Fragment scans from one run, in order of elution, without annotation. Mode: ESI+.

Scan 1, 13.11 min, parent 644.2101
mz,intensity
595.055,100
627.419,35
373.026,25
626.318,16
447.102,15
609.168,13
371.093,13
559.117,12
357.123,10
586.465,10
223.104,9
584.169,8
372.269,7
593.851,7
459.337,6
355.027,6
579.139,5
225.072,5

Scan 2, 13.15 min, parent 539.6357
mz,intensity
521.269,100
522.229,76
479.145,63
481.203,62
523.311,33
495.212,31
453.801,26
480.258,25
455.148,24
409.270,21
503.263,19
451.219,14
499.322,14
465.249,14
493.236,13
295.128,13
363.247,13
407.279,13

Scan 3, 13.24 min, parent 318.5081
mz,intensity
300.874,100
169.183,34
157.053,25
99.085,24
258.229,18
202.833,18
276.105,16
290.839,16
109.019,15
282.221,13
178.196,12
258.910,10
187.180,10
124.086,9
165.178,8
80.104,7
108.106,6
232.997,6

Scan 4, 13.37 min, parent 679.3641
mz,intensity
662.411,100
661.383,88
621.364,23
619.401,21
444.348,9
591.292,9
663.054,9
642.949,8
597.248,7
635.424,7
594.443,7
593.696,7
644.336,6
587.540,6
643.577,6
577.314,5
574.193,5
620.511,5

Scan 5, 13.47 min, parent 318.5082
mz,intensity
95.057,100
301.225,87
263.194,73
157.116,66
97.126,39
300.219,34
99.063,30
259.161,27
254.852,24
165.198,24
143.189,21
155.093,19
232.942,17
101.137,16
261.216,15
109.145,14
283.198,14
274.266,14

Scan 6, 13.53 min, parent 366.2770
mz,intensity
121.039,100
211.186,27
229.210,17
89.010,4
348.130,3
349.215,1
209.247,1
123.140,1
97.102,1
137.108,1

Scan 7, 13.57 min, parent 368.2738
mz,intensity
122.996,100
211.206,33
229.158,15
350.359,11
91.032,6
122.060,4
121.112,4
102.084,4
322.275,3
308.055,3
351.258,2
309.210,2
310.377,2
231.286,2
193.202,2
336.378,1
200.138,1
209.244,1

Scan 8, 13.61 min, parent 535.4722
mz,intensity
535.478,100
209.177,15
253.262,11
191.162,4
135.081,3
121.098,3
265.189,3
461.413,2
123.109,2
235.227,2
137.110,1
149.119,1
151.116,1
111.078,1
139.173,1
165.102,1
153.170,1
179.166,1

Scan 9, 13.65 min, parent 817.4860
mz,intensity
282.941,100
535.435,32
557.446,30
575.441,5
264.939,3
799.452,2
547.216,2
609.361,2
203.063,1
655.363,1

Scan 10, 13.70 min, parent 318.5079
mz,intensity
301.162,100
95.129,58
300.177,39
156.904,37
99.064,22
259.961,20
243.107,15
315.846,14
169.144,13
241.295,11
290.163,11
259.003,11
236.936,10
115.143,9
295.332,8
213.161,8
274.056,8
203.123,8

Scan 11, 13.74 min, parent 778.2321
mz,intensity
743.234,100
742.526,25
505.185,23
431.077,14
447.173,11
371.156,10
281.023,10
503.137,9
504.044,9
741.474,8
373.163,8
446.064,8
355.071,7
357.061,7
445.159,6
299.047,6
283.113,6
372.032,6

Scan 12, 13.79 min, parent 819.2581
mz,intensity
283.019,100
284.022,28
285.024,17
537.481,15
536.475,13
535.475,5
559.282,4
756.031,4
495.075,4
207.111,4
235.134,4
660.333,4
260.251,3
262.295,3
167.069,3
289.360,3

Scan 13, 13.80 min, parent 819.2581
mz,intensity
282.978,100
536.413,28
283.925,24
558.445,20
284.928,18
559.514,12
801.652,10
535.475,8
800.687,7
537.475,7
576.534,6
482.140,6
557.484,6
481.321,4
759.100,4
782.049,4
264.886,4
203.002,4

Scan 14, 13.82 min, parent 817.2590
mz,intensity
282.992,100
535.552,28
557.501,20
575.496,5
799.547,4
732.312,3
265.067,3
800.712,2
480.124,2
758.735,2
781.276,2
203.087,2
735.498,2
759.470,1
757.135,1
547.329,1
536.345,1
609.357,1

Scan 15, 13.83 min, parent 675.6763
mz,intensity
184.073,100
185.077,27
338.343,17
186.079,11
303.307,8
245.986,6
520.624,6
385.212,6
530.885,6
671.415,6
636.255,6
236.046,5
123.074,5
213.193,5
211.821,5
301.695,5

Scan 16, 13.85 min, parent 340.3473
mz,intensity
323.307,100
305.320,49
322.328,48
304.296,27
303.343,4
270.271,4
269.258,4
227.193,4
185.177,3
255.209,3
256.264,3
164.148,3
213.223,3
150.183,2
242.271,2
284.300,2
111.141,2
135.087,2

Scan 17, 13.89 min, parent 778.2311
mz,intensity
743.159,100
505.120,27
742.314,26
430.892,17
371.069,14
373.120,12
372.077,10
503.137,9
299.150,9
504.121,9
447.289,8
521.153,7
389.108,7
761.580,6
445.108,6
429.225,6
760.763,6
693.134,6

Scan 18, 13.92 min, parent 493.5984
mz,intensity
165.130,100
193.124,72
192.118,39
164.124,13
493.599,11
174.086,11
191.112,10
193.103,6
174.108,6
135.097,5
173.101,3
175.092,3
166.133,3
134.091,2
473.576,2
194.128,2

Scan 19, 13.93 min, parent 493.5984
mz,intensity
464.713,100
193.139,47
165.140,40
473.698,11
446.651,10
192.158,9
466.368,9
164.179,4
135.091,4
475.392,4
174.125,4
175.098,2
194.150,2
173.107,1
151.173,1
433.241,1
166.143,1
191.207,1

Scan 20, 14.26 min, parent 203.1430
mz,intensity
161.073,100
175.133,86
185.191,72
143.112,54
121.085,35
159.186,16
162.049,14
133.139,12
157.146,10
147.089,9
145.171,8
119.128,7
95.130,4
193.002,3
116.146,3
167.073,2
142.016,2
169.071,2

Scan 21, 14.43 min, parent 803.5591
mz,intensity
219.137,100
220.152,84
786.551,77
785.831,33
221.144,22
730.427,12
203.205,9
784.544,6
729.343,5
204.131,5
561.203,4
562.279,4
673.863,2
504.104,2
783.330,2
674.544,2
188.121,1
671.542,1

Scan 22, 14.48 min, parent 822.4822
mz,intensity
766.441,100
370.174,41
604.335,37
794.508,30
257.152,28
386.173,19
548.275,16
588.342,15
219.175,12
152.007,10
330.105,8
179.106,7
576.334,6
241.157,5
717.846,3
106.975,3
538.405,3
458.430,3

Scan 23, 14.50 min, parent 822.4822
mz,intensity
766.537,100
604.314,51
794.494,21
588.381,11
804.375,10
386.203,8
370.222,8
257.137,7
737.272,5
805.432,4
702.836,4
764.433,3
762.480,3
763.711,3
548.353,3
549.861,2
787.593,2
605.316,2

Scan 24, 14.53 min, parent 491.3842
mz,intensity
473.432,100
474.287,99
431.164,85
433.114,79
482.712,54
292.244,50
358.338,39
432.302,34
472.770,28
403.265,23
357.157,19
270.249,18
379.007,18
447.440,16
174.134,16
455.260,15
342.979,15
415.266,15

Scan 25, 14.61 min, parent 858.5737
mz,intensity
840.307,100
781.843,89
838.976,84
801.083,83
773.194,79
773.984,58
721.889,51
832.990,45
640.361,42
800.112,41
700.180,39
798.528,36
822.550,35
820.202,34
841.149,32
815.808,31
832.302,30
814.422,30

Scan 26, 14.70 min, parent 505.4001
mz,intensity
487.266,100
488.243,66
445.241,51
496.720,32
447.299,28
469.259,25
497.351,22
417.072,20
431.176,17
421.022,17
329.213,15
377.291,15
461.204,14
385.278,13
462.146,12
429.111,12
387.100,11
494.283,10

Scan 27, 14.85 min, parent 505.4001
mz,intensity
497.020,100
487.402,62
447.314,28
445.135,25
488.264,22
459.526,20
446.167,18
420.976,17
407.177,16
417.477,15
419.904,10
123.065,9
473.420,9
387.346,9
376.220,9
403.260,9
213.247,9
461.164,9

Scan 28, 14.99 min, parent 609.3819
mz,intensity
363.172,100
135.081,23
307.110,22
355.071,18
419.235,18
364.178,7
221.084,7
311.293,6
439.204,4
281.053,4
475.301,4
123.042,4
400.978,4
420.514,3
107.048,3
371.152,3
323.787,3
343.132,3

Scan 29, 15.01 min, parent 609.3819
mz,intensity
475.272,100
419.236,65
591.381,41
549.149,27
553.301,23
551.457,20
592.399,18
573.351,15
590.588,10
363.145,10
521.397,10
565.075,9
365.182,8
504.883,7
550.329,7
535.289,7
552.361,6
469.398,6

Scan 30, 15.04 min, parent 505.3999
mz,intensity
505.394,100
487.435,47
497.088,44
488.266,41
465.090,40
445.147,34
470.296,31
469.249,26
461.275,26
447.282,25
421.110,24
486.724,23
389.052,22
446.030,17
404.182,15
351.265,14
283.242,14
438.241,13

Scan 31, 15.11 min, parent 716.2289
mz,intensity
355.070,100
237.080,62
341.018,52
359.029,29
281.052,28
285.010,23
429.089,16
299.062,15
223.064,14
266.999,13
149.045,10
225.043,7
371.101,6
221.084,5
207.033,4
311.098,4
147.065,4
163.061,2

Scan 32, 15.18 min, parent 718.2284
mz,intensity
669.001,100
683.107,40
431.047,30
447.111,28
428.999,20
445.180,12
429.968,12
357.118,9
653.227,8
373.099,7
446.154,7
433.384,7
355.143,7
489.448,6
371.128,6
700.585,6
355.992,6
372.132,5

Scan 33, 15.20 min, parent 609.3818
mz,intensity
591.469,100
549.326,81
551.262,80
592.368,78
355.022,33
572.989,25
590.726,25
521.251,24
221.005,24
524.140,21
565.091,19
495.343,18
563.532,17
479.324,16
535.303,16
490.958,14
509.413,14
574.141,13

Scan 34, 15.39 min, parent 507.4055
mz,intensity
488.949,100
243.017,43
173.952,36
240.936,33
238.984,28
225.007,21
282.976,21
264.964,20
460.941,17
343.014,17
496.465,17
489.951,16
253.040,15
131.060,13
505.433,12
421.160,12
101.051,11
218.778,11

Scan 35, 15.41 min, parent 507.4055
mz,intensity
489.331,100
447.173,70
449.188,60
448.292,37
490.250,36
419.138,25
471.227,24
394.872,22
462.711,18
253.017,18
433.303,17
499.269,17
224.999,14
363.440,14
335.192,14
377.353,13
367.078,13
421.878,12

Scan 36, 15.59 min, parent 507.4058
mz,intensity
488.950,100
173.950,73
225.007,48
282.973,47
240.937,47
243.018,38
238.985,38
343.016,38
460.942,28
424.987,28
264.964,28
271.049,25
253.039,23
164.919,21
255.232,20
447.172,17
293.094,16
122.994,15

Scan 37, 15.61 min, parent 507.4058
mz,intensity
489.307,100
447.147,86
448.234,65
449.082,43
395.202,36
490.371,28
498.749,28
225.010,27
407.144,26
463.068,22
253.076,20
299.316,18
471.197,14
419.199,14
263.092,12
323.335,12
445.393,11
166.113,10

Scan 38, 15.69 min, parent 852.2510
mz,intensity
817.120,100
355.091,21
357.085,15
447.147,12
579.178,9
356.119,9
371.053,8
505.101,8
445.152,6
281.050,6
446.202,6
815.754,6
431.201,5
801.114,5
521.306,4
373.169,4
578.170,4
503.178,4

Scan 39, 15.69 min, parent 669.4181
mz,intensity
611.490,100
609.219,19
537.476,17
651.226,14
367.319,13
625.074,11
557.344,10
606.236,10
457.674,9
627.378,9
569.204,8
584.109,8
279.111,8
612.235,8
640.430,8
575.638,8
613.355,8
465.167,7

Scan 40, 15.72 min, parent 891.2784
mz,intensity
872.759,100
444.920,88
854.877,85
831.410,81
745.490,72
773.321,69
814.739,61
609.476,50
813.690,48
806.752,47
805.907,47
729.469,46
855.745,46
631.449,43
592.143,43
685.169,39
828.576,38
559.336,35

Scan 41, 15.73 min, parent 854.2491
mz,intensity
819.243,100
818.566,27
357.069,25
356.056,13
355.074,11
447.119,10
358.037,9
449.123,8
371.104,8
817.606,7
578.997,7
373.213,6
372.163,6
431.115,6
446.241,6
359.080,6
506.137,6
505.226,5

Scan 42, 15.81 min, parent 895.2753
mz,intensity
835.407,100
697.501,91
837.398,68
810.205,59
698.625,50
607.666,48
608.500,44
819.360,41
838.408,33
635.662,32
859.477,29
877.033,29
805.448,26
834.591,25
839.366,23
877.926,22
401.171,22
699.740,20

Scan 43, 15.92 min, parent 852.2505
mz,intensity
634.363,100
817.281,58
792.430,28
767.294,27
602.430,24
816.600,24
551.304,23
416.223,22
669.424,19
833.774,19
793.844,16
384.110,15
355.113,15
800.929,15
357.108,14
356.053,14
834.633,14
552.365,13

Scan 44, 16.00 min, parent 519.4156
mz,intensity
501.338,100
502.351,48
461.351,39
460.543,39
459.164,31
483.288,24
434.997,24
311.371,19
387.214,18
403.263,16
433.975,15
329.199,15
445.412,15
462.076,14
477.095,14
491.062,13
473.491,12
476.064,12

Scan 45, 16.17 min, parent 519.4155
mz,intensity
519.417,100
501.358,85
461.263,45
459.169,41
502.351,19
431.450,15
483.432,12
389.383,8
475.314,8
460.127,8
457.409,7
455.954,7
445.375,7
419.283,7
503.210,7
474.474,7
491.005,6
417.393,6

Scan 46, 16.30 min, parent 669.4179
mz,intensity
611.298,100
612.364,21
571.387,4
650.803,4
651.676,4
555.373,3
652.571,3
653.652,3
609.416,2
425.311,2
613.416,2
606.922,2
545.290,2
633.160,1
585.108,1
291.195,1
583.922,1
525.189,1

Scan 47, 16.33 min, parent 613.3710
mz,intensity
501.247,100
500.243,49
557.309,22
445.183,12
444.181,9
499.241,5
556.308,4
443.177,2
613.377,1

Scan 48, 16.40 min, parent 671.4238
mz,intensity
612.438,100
613.473,38
611.379,31
653.673,20
652.844,14
654.664,9
642.523,7
559.449,7
635.276,6
567.194,6
636.197,4
615.368,4
556.502,4
586.259,4
553.337,4
597.450,4
541.357,3
550.675,3

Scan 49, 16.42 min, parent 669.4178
mz,intensity
611.409,100
651.490,10
409.452,9
660.724,7
430.716,7
491.537,5
650.267,4
426.202,4
609.745,4
583.302,4
582.699,4
543.125,4
494.157,3
575.371,3
497.339,3
402.429,3
606.300,2
633.942,2

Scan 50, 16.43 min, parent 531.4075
mz,intensity
345.197,100
513.400,48
273.203,42
291.186,31
111.139,9
167.177,4
185.201,4
125.141,3
345.816,2
123.025,2
363.291,2
255.200,1

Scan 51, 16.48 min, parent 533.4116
mz,intensity
347.220,100
515.396,86
346.254,68
275.148,40
514.469,39
345.227,35
274.155,27
273.168,26
293.158,26
292.206,19
291.172,17
111.125,15
167.152,6
125.079,6
185.155,5
513.309,3
97.092,3
107.068,2

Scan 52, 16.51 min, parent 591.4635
mz,intensity
533.494,100
573.328,81
574.466,58
532.472,46
531.624,10
363.254,10
386.209,9
405.165,8
493.128,8
255.145,7
423.192,7
385.377,6
556.103,6
507.097,5
534.477,5
335.110,5
293.190,4
447.248,4

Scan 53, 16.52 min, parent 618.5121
mz,intensity
531.391,100
600.526,21
601.386,15
559.458,8
560.492,7
588.525,5
558.360,5
377.148,5
530.545,4
533.191,4
537.208,4
455.217,3
514.165,3
583.439,3
386.298,3
450.122,3
523.578,3
576.216,3

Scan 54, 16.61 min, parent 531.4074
mz,intensity
345.227,100
513.410,52
273.192,40
291.175,32
111.111,9
167.178,4
185.180,4
512.589,3
122.983,2
97.134,2
363.282,2
169.220,1
241.207,1

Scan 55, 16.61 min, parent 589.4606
mz,intensity
531.389,100
529.102,17
571.645,16
570.555,7
255.214,4
385.084,3
341.418,3
359.359,3
270.274,3
459.446,3
343.183,3
486.454,3
427.148,2
165.162,2
495.024,2
513.156,2
561.290,2
478.422,2

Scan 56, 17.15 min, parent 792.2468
mz,intensity
743.269,100
505.106,44
757.225,32
742.409,19
431.171,19
503.222,18
447.083,14
504.199,13
373.170,12
521.150,12
371.053,11
774.484,9
445.185,9
357.079,8
741.309,8
429.130,8
430.194,8
184.049,8

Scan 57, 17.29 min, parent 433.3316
mz,intensity
275.093,100
289.038,98
141.107,83
127.087,75
85.093,43
307.127,25
293.185,24
433.334,23
149.043,21
99.118,15
415.378,13
416.371,12
320.870,11
322.982,6
375.229,5
372.884,5
424.864,5
345.249,3

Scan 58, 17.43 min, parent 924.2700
mz,intensity
355.070,100
341.018,49
281.051,33
285.010,30
359.028,29
266.998,17
299.062,16
146.982,14
429.089,12
149.045,12
223.063,12
225.043,10
558.454,8
682.442,8
557.441,6
536.480,6
221.085,6
741.530,5

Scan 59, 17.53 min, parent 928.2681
mz,intensity
893.099,100
431.065,25
357.138,14
430.093,12
432.094,12
355.121,10
429.119,10
891.732,10
373.110,8
433.060,7
740.577,6
372.111,6
356.131,6
358.138,5
371.163,5
447.155,4
283.053,4
343.071,4

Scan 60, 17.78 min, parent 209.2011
mz,intensity
191.065,100
149.021,87
167.004,56
139.144,29
163.200,6
151.074,5
181.094,5
177.171,2
126.053,2
68.056,1
111.044,1
149.866,1

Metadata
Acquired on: LTQ Velos ETD
Run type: pooled QC
Method: lipidomics LC-MS/MS positive mode
Title: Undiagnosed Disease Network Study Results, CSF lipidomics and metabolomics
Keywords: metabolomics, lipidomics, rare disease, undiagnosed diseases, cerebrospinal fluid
